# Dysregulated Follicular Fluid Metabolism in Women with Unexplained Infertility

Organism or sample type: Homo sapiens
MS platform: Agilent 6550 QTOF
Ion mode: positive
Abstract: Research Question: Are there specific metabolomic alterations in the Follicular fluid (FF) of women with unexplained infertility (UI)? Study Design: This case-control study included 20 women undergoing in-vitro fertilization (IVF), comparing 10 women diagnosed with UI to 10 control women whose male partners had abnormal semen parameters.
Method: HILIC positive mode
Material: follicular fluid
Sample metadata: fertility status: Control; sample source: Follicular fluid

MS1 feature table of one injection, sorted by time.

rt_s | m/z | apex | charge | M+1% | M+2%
1065 | 603.5279 | 2.5e3 | - | - | -
1065 | 248.0689 | 1.9e3 | - | - | -
1070 | 110.0347 | 2.1e3 | - | - | -
1070 | 892.8181 | 2.0e3 | - | - | -
1070 | 393.3346 | 1.8e3 | - | - | -
1070 | 488.3886 | 1.7e3 | - | - | -
1074 | 801.1375 | 3.1e3 | - | - | -
1074 | 108.0429 | 2.4e3 | - | - | -
1074 | 532.4324 | 2.3e3 | - | - | -
1074 | 694.4891 | 1.8e3 | - | - | -
1074 | 303.1346 | 1.7e3 | - | - | -
1074 | 377.3213 | 1.6e3 | - | - | -
1079 | 681.4780 | 1.9e3 | - | - | -
1079 | 469.3878 | 1.4e3 | - | - | -
1079 | 359.1236 | 1.4e3 | - | - | -
1079 | 363.3068 | 1.2e3 | - | - | -
1082 | 516.4181 | 3.2e3 | - | - | -
1082 | 309.0947 | 3.1e3 | - | - | -
1082 | 251.1149 | 2.8e3 | - | - | -
1082 | 628.5437 | 2.2e3 | - | - | -
1082 | 318.0977 | 2.0e3 | - | - | -
1082 | 432.2329 | 1.4e3 | - | - | -
1082 | 596.5946 | 1.3e3 | - | - | -
1082 | 363.1726 | 1.2e3 | - | - | -
1087 | 133.0295 | 2.1e3 | - | - | -
1087 | 546.4818 | 2.1e3 | - | - | -
1087 | 310.1646 | 1.9e3 | - | - | -
1087 | 192.0746 | 1.7e3 | - | - | -
1087 | 612.3621 | 1.5e3 | - | - | -
1087 | 296.1293 | 1.4e3 | - | - | -
1087 | 625.2690 | 1.4e3 | - | - | -
1087 | 716.5436 | 1.3e3 | - | - | -
1090 | 283.1716 | 2.4e3 | - | - | -
1090 | 281.1366 | 2.1e3 | - | - | -
1090 | 150.0225 | 1.9e3 | - | - | -
1090 | 572.4793 | 1.8e3 | - | - | -
1090 | 170.0936 | 1.7e3 | - | - | -
1090 | 269.1184 | 1.4e3 | - | - | -
1090 | 345.1052 | 1.4e3 | - | - | -
1098 | 328.0973 | 1.3e3 | - | - | -
